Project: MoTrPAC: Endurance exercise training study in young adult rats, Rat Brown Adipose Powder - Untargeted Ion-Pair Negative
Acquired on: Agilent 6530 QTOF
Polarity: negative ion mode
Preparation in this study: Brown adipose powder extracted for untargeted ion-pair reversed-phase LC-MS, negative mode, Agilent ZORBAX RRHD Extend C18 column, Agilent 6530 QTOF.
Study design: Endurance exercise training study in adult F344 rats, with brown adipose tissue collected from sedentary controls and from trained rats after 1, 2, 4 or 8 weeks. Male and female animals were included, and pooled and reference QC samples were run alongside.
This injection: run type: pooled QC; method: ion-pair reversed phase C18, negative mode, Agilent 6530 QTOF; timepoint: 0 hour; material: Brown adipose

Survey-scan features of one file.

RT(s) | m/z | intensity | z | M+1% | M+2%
144 | 700.226 | 3.6e3 | - | - | -
144 | 689.296 | 3.5e3 | - | - | -
144 | 583.300 | 3.4e3 | - | - | -
144 | 607.290 | 3.3e3 | - | - | -
144 | 753.327 | 3.2e3 | - | - | -
144 | 625.132 | 3.2e3 | - | - | -
144 | 300.115 | 2.9e3 | - | - | -
144 | 696.205 | 2.8e3 | - | - | -
144 | 765.277 | 2.7e3 | - | - | -
144 | 303.943 | 2.6e3 | - | - | -
144 | 688.275 | 2.5e3 | - | - | -
144 | 652.147 | 2.5e3 | - | - | -
144 | 730.171 | 2.5e3 | - | - | -
144 | 276.025 | 2.5e3 | - | - | -
144 | 758.238 | 2.4e3 | - | - | -
144 | 530.283 | 2.4e3 | - | - | -
144 | 625.203 | 2.3e3 | - | - | -
144 | 310.150 | 2.3e3 | - | - | -
144 | 620.124 | 2.2e3 | - | - | -
144 | 770.191 | 2.1e3 | - | - | -
144 | 658.165 | 2.1e3 | - | - | -
144 | 532.195 | 2.1e3 | - | - | -
144 | 771.301 | 2.1e3 | - | - | -
144 | 847.284 | 2.1e3 | - | - | -
144 | 436.084 | 2.1e3 | - | - | -
144 | 729.240 | 2.0e3 | - | - | -
144 | 471.165 | 2.0e3 | - | - | -
144 | 396.069 | 2.0e3 | - | - | -
144 | 606.178 | 1.9e3 | - | - | -
144 | 723.129 | 1.9e3 | - | - | -
144 | 852.194 | 1.9e3 | - | - | -
144 | 587.090 | 1.9e3 | - | - | -
145 | 541.129 | 7.4e3 | 1 | 27 | 43
145 | 623.133 | 6.0e3 | - | - | -
145 | 417.064 | 5.4e3 | - | - | -
145 | 612.202 | 5.2e3 | 1 | 40 | 39
145 | 671.324 | 5.1e3 | - | - | -
145 | 547.149 | 5.1e3 | - | - | -
145 | 682.253 | 4.6e3 | - | - | -
145 | 683.274 | 4.5e3 | - | - | -
